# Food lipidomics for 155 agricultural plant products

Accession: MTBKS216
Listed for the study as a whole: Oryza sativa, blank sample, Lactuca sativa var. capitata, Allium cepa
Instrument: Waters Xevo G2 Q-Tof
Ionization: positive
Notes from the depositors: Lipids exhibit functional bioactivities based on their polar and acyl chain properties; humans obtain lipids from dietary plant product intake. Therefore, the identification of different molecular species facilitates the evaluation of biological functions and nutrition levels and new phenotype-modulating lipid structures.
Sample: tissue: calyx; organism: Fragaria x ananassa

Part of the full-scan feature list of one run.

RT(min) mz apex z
2.74 968.596 3.6e2 -
2.74 301.207 3.3e2 -
2.75 495.336 1.1e3 -
2.75 617.421 6.7e2 -
2.75 504.393 6.6e2 -
2.75 525.387 4.0e2 -
2.76 842.557 1.6e3 1
2.76 495.328 1.2e3 -
2.77 455.337 1.4e3 -
2.77 805.548 1.1e3 -
2.77 518.402 7.1e2 -
2.77 1138.673 4.4e2 -
2.77 170.133 3.8e2 -
2.78 792.507 5.8e2 -
2.78 616.417 5.7e2 -
2.80 810.522 1.1e3 -
2.81 431.336 1.6e3 -
2.81 822.535 4.0e2 -
2.83 1075.571 5.9e2 3
2.84 1075.235 6.7e2 -
2.84 520.361 4.7e2 -
2.84 463.376 4.3e2 -
2.84 391.271 4.2e2 -
2.84 864.573 3.8e2 -
2.85 569.825 5.3e2 -
2.85 427.352 3.8e2 -
2.85 211.167 3.3e2 -
2.86 440.787 1.2e3 -
2.86 805.531 4.8e2 -
2.87 567.416 9.5e2 1
2.87 420.267 5.9e2 -
2.87 433.294 4.2e2 -
2.87 429.366 3.4e2 -
2.87 431.779 3.3e2 -
2.88 433.793 1.6e3 2
2.88 585.421 1.1e3 -
2.88 349.253 8.8e2 2
2.88 565.401 5.5e2 -
2.88 521.366 5.3e2 -
2.89 804.522 1.4e3 -
2.89 846.559 7.4e2 -
2.89 221.155 5.5e2 -
2.90 566.378 9.4e2 -
2.90 585.434 7.7e2 -
2.90 419.765 6.7e2 -
2.90 568.423 6.1e2 -
2.90 590.401 5.1e2 -
2.90 660.473 4.5e2 -
2.90 184.070 3.4e2 -
2.90 731.466 3.4e2 -
2.91 169.134 5.4e2 -
2.91 759.483 4.1e2 -
2.91 184.077 4.0e2 -
2.92 590.457 8.4e2 -
2.92 434.806 4.0e2 -
2.92 850.548 3.2e2 -
2.92 412.772 6.3e2 -
2.92 847.565 3.9e2 -
2.93 585.412 8.5e2 -
2.93 181.121 7.8e2 -
2.93 706.499 5.7e2 1
2.93 301.214 3.6e2 -
2.94 818.550 9.9e2 -
2.94 407.314 6.7e2 -
2.94 170.128 5.7e2 -
2.94 867.576 4.4e2 -
2.94 838.561 3.7e2 -
2.95 789.520 1.1e3 -
2.95 520.356 9.5e2 1
2.95 627.457 8.7e2 1
2.95 796.560 7.8e2 -
2.95 502.408 7.1e2 -
2.95 188.961 3.5e2 -
2.96 829.508 1.7e3 1
2.96 812.518 1.6e3 -
2.96 311.314 7.1e2 -
2.96 125.110 4.0e2 -
2.97 809.578 1.1e3 -
2.97 379.258 6.7e2 -
2.97 827.537 4.4e2 -
2.97 823.566 3.9e2 -
2.97 607.283 3.7e2 -
2.97 664.447 3.6e2 -
2.97 756.506 3.4e2 -
2.98 794.526 1.3e3 1
2.98 850.600 6.5e2 -
2.98 407.362 4.6e2 -
2.98 822.550 4.3e2 -
2.98 882.580 4.2e2 -
2.98 755.507 4.1e2 -
2.98 392.278 4.1e2 -
2.98 467.370 3.5e2 -
2.99 811.501 9.8e2 -
3.03 433.786 7.0e2 -
3.03 573.491 4.0e2 -
3.03 846.567 3.6e2 -
3.04 441.792 1.2e3 2
3.05 434.805 1.6e3 -
3.07 434.801 1.5e3 2
3.07 329.287 5.4e2 -
3.07 852.599 5.1e2 -
3.07 521.360 4.0e2 -
3.08 851.585 1.7e3 -
3.08 190.957 6.8e2 -
3.08 617.427 5.3e2 -
3.08 188.959 4.4e2 -
3.08 440.786 4.0e2 -
3.10 442.803 9.0e2 -
3.10 810.540 5.3e2 -
3.10 588.435 4.8e2 -
3.10 560.457 4.7e2 -
3.11 191.071 1.1e3 -
3.11 520.357 9.3e2 -
3.11 251.128 5.7e2 -
3.11 413.784 5.5e2 -
3.11 532.421 5.2e2 -
3.11 484.363 5.2e2 -
3.11 492.359 3.8e2 -
3.11 182.130 3.3e2 -
3.13 809.551 1.9e3 -
3.13 523.356 1.8e3 -
3.13 479.373 1.5e3 -
3.13 798.583 1.4e3 -
3.13 790.525 1.3e3 -
3.13 261.149 1.3e3 -
3.13 772.539 1.2e3 -
3.13 449.336 1.1e3 -
3.13 851.605 1.0e3 -
3.13 422.323 7.0e2 -
3.13 429.238 4.0e2 -
3.13 181.115 3.8e2 -
3.13 604.454 3.6e2 -
3.16 814.539 9.2e2 -
3.16 788.537 9.0e2 -
3.16 335.257 9.0e2 -
3.16 170.131 5.6e2 -
3.16 199.169 4.4e2 -
3.17 567.431 6.8e2 -
3.17 842.585 3.9e2 -
3.17 168.041 3.8e2 -
3.17 273.174 3.4e2 -
3.18 149.932 1.0e3 -
3.18 692.475 5.8e2 -
3.19 567.419 1.1e3 -
3.19 425.381 6.5e2 -
3.19 692.496 5.2e2 -
3.19 675.476 4.5e2 -
3.19 598.420 3.6e2 -
3.19 338.263 1.4e3 -
3.19 408.770 1.2e3 -
3.19 429.792 1.1e3 2
3.19 583.424 1.1e3 -
3.19 188.956 1.0e3 -
3.19 772.545 9.3e2 1
3.19 333.257 9.1e2 -
3.19 338.756 8.0e2 -
3.19 824.587 7.5e2 -
3.19 846.541 7.4e2 -
3.19 770.541 4.6e2 -
3.19 478.388 4.2e2 -
3.19 184.072 4.2e2 -
3.20 782.533 1.2e3 -
3.20 423.304 9.0e2 -
3.20 463.377 8.6e2 -
3.20 861.474 7.7e2 -
3.20 181.124 6.3e2 -
3.20 403.770 5.5e2 -
3.20 816.547 3.8e2 -
3.21 796.549 1.1e3 -
3.21 430.801 1.0e3 -
3.21 423.312 5.7e2 -
3.21 519.421 3.5e2 -
3.22 595.469 1.9e3 1
3.22 800.537 8.0e2 -
3.22 842.539 7.6e2 -
3.22 568.425 7.4e2 -
3.22 343.305 5.6e2 -
3.22 763.508 5.2e2 -
3.22 824.552 3.4e2 -
3.23 422.801 1.1e3 -
3.23 480.381 5.0e2 -
3.23 884.607 4.7e2 -
3.23 442.296 4.5e2 -
3.23 672.502 3.3e2 -
3.24 401.782 6.9e2 -
3.24 446.370 5.0e2 -
3.24 128.107 3.4e2 -
3.24 843.582 3.2e2 -
3.25 846.574 5.4e2 -
3.25 825.568 4.0e2 -
3.25 580.456 9.4e2 -
3.25 367.315 3.4e2 -
3.25 791.539 3.2e2 -
3.27 445.367 1.7e3 -
3.27 616.489 6.4e2 -
3.27 446.377 5.9e2 -
3.27 840.523 4.4e2 -
3.27 947.508 3.4e2 -
3.27 827.622 3.4e2 -
3.28 826.583 1.4e3 -
3.28 566.383 5.8e2 -
3.28 384.362 5.2e2 -
3.28 441.387 4.8e2 -
3.28 782.495 4.4e2 -
3.28 343.296 8.9e2 -
3.28 818.546 3.3e2 -
3.29 147.933 1.0e3 -
3.29 800.562 4.0e2 -
3.29 674.473 3.6e2 -
3.29 804.524 7.7e2 -
3.29 807.523 5.0e2 -
3.29 832.496 4.8e2 -
3.29 730.509 4.2e2 -
3.29 529.408 4.2e2 -
3.30 425.793 1.6e3 -
3.30 774.561 1.0e3 -
3.30 420.770 6.8e2 -
3.30 797.548 6.7e2 -
3.30 592.448 6.3e2 -
3.30 790.546 5.4e2 -
3.30 587.431 5.2e2 -
3.30 301.220 5.1e2 -
3.30 802.563 3.9e2 -
3.31 760.481 1.0e3 1
3.31 849.561 5.4e2 -
3.31 935.704 4.0e2 -
3.31 796.572 3.6e2 -
3.31 756.551 3.4e2 -
3.32 720.496 1.5e3 -
3.32 337.274 1.0e3 -
3.32 767.484 9.9e2 1
3.32 808.517 9.8e2 -
3.32 167.035 7.0e2 -
3.32 188.961 6.6e2 -
3.32 171.149 4.3e2 -
3.32 844.390 3.8e2 -
3.32 472.351 3.6e2 -
3.32 304.260 3.3e2 -
3.32 785.518 1.4e3 1
3.32 701.481 1.1e3 -
3.32 337.265 8.7e2 -
3.32 335.262 7.6e2 -
3.32 841.553 7.1e2 -
3.32 852.611 5.9e2 -
3.34 435.342 1.2e3 -
3.34 369.333 6.0e2 -
3.34 756.535 3.3e2 -
3.35 411.363 1.3e3 -
3.35 774.546 7.5e2 -
3.35 772.553 7.2e2 -
3.35 170.129 6.2e2 -
3.35 796.549 4.9e2 -
3.35 322.321 4.7e2 -
3.35 447.370 4.7e2 -
3.36 1121.642 5.3e2 -
3.37 939.544 7.6e2 -
3.37 818.541 5.2e2 -
3.37 689.503 4.5e2 -
3.39 942.599 1.8e3 -
3.39 462.365 1.6e3 -
3.39 334.266 1.2e3 2
3.39 405.274 7.3e2 -
3.39 478.387 5.4e2 -
3.39 646.482 4.4e2 -
3.41 824.556 4.9e2 -
3.44 560.448 1.6e3 -
3.44 190.959 1.0e3 -
3.44 714.516 4.9e2 -
3.44 716.514 4.3e2 -
3.47 644.509 1.7e3 -
3.47 429.312 1.2e3 -
3.47 627.470 1.0e3 -
3.47 190.955 5.5e2 -
3.47 427.345 3.7e2 -
3.49 826.589 1.7e3 -
3.49 854.619 6.9e2 -
3.49 169.135 6.1e2 -
3.49 559.470 5.4e2 -
3.49 758.555 4.9e2 -
3.57 812.574 6.0e2 -
3.61 837.584 1.8e3 -
3.61 848.574 1.7e3 -
3.61 716.534 8.1e2 -
3.64 779.407 1.2e3 -
3.67 1531.050 3.7e2 -
3.71 803.551 1.6e3 1
3.71 810.570 1.1e3 -
3.74 848.586 1.8e3 -
3.74 539.429 1.2e3 -
3.78 780.403 1.5e3 -
3.78 1490.029 1.3e3 -
3.78 944.630 9.3e2 -
3.82 597.476 1.6e3 -
3.82 1560.093 1.4e3 -
3.82 780.842 9.3e2 -
3.82 731.528 7.6e2 -
3.86 702.510 1.2e3 -
3.86 598.496 4.3e2 -
3.86 170.126 3.3e2 -
3.89 447.348 1.3e3 -
3.89 1503.055 8.4e2 -
3.92 808.540 1.6e3 -
3.92 426.305 1.2e3 -
3.92 785.543 1.2e3 -
3.92 711.475 6.9e2 -
3.92 1512.047 5.9e2 -
3.92 184.073 5.2e2 -
3.96 790.560 1.3e3 -
3.96 404.770 6.3e2 -
4.00 1533.128 1.6e3 -
4.03 599.499 1.4e3 -
4.03 1565.146 1.3e3 -
4.03 1532.087 1.2e3 -
4.03 1525.094 6.5e2 -
4.07 426.296 5.1e2 -
4.07 849.583 4.2e2 -
4.07 1561.140 3.4e2 -
4.09 732.551 1.9e3 1
4.09 392.777 1.0e3 2
4.09 188.952 7.4e2 -
4.09 827.605 5.4e2 -
4.12 413.799 1.0e3 -
4.12 972.669 8.9e2 -
4.12 826.581 8.3e2 -
4.12 567.473 8.0e2 -
4.12 607.459 7.0e2 -
4.14 689.499 8.6e2 -
4.14 391.276 6.6e2 -
4.14 149.024 4.8e2 -
4.14 800.532 3.7e2 -
4.14 807.579 3.5e2 -
4.18 826.611 7.1e2 -
4.18 553.439 5.2e2 -
4.18 183.145 4.1e2 -
4.21 817.631 1.9e3 -
4.21 728.517 1.8e3 -
4.21 920.545 1.1e3 -
4.21 810.560 8.8e2 -
4.21 671.450 5.0e2 -
4.21 921.570 3.7e2 -
4.28 444.418 1.3e3 -
4.32 595.476 1.7e3 -
4.32 924.515 1.5e3 -
4.32 923.510 1.3e3 -
4.32 711.476 9.1e2 -
4.32 906.503 7.0e2 -
4.32 599.510 4.3e2 -
4.35 601.523 1.2e3 -
4.35 1500.107 9.1e2 -
4.35 188.958 8.7e2 -
4.35 597.475 5.0e2 -
4.35 568.420 4.9e2 -
4.35 711.490 4.0e2 -
4.38 575.512 6.0e2 -
4.42 974.679 1.8e3 -
4.42 556.457 1.6e3 -
4.46 799.619 1.4e3 -
4.46 800.599 6.1e2 -
4.46 813.593 6.0e2 -
4.49 568.428 1.4e3 -
4.49 423.379 1.0e3 -
4.49 671.460 4.5e2 -
4.51 505.428 1.3e3 -
4.51 710.477 9.8e2 -
4.51 815.646 6.4e2 -
4.51 427.387 3.6e2 -
4.54 814.631 1.5e3 -
4.54 885.546 1.4e3 1
4.54 1084.763 6.9e2 -
4.54 816.641 6.7e2 -
4.57 804.537 9.8e2 -
4.57 337.274 9.1e2 -
4.57 748.599 7.5e2 -
4.57 968.545 5.9e2 -
4.57 841.684 5.6e2 -
4.57 841.643 4.1e2 -
4.57 826.631 3.3e2 -
4.61 655.517 1.7e3 -
4.61 597.490 9.9e2 -
4.61 689.498 6.1e2 -
4.61 747.550 5.3e2 -
4.61 874.654 5.1e2 -
4.61 455.354 3.3e2 -
4.64 598.481 5.2e2 -
4.64 813.617 4.8e2 -
4.64 573.471 4.1e2 -
4.65 779.545 1.3e3 -
4.65 766.541 8.5e2 -
4.65 888.552 5.1e2 -
4.67 686.553 7.8e2 -
4.67 747.595 6.2e2 -
4.67 889.506 5.9e2 -
4.67 700.562 5.0e2 -
4.67 677.503 4.2e2 -
4.68 845.655 1.3e3 1
4.68 621.516 6.8e2 -
4.68 796.598 5.7e2 -
4.68 824.552 3.2e2 -
4.69 812.621 1.6e3 -
4.69 813.606 1.2e3 -
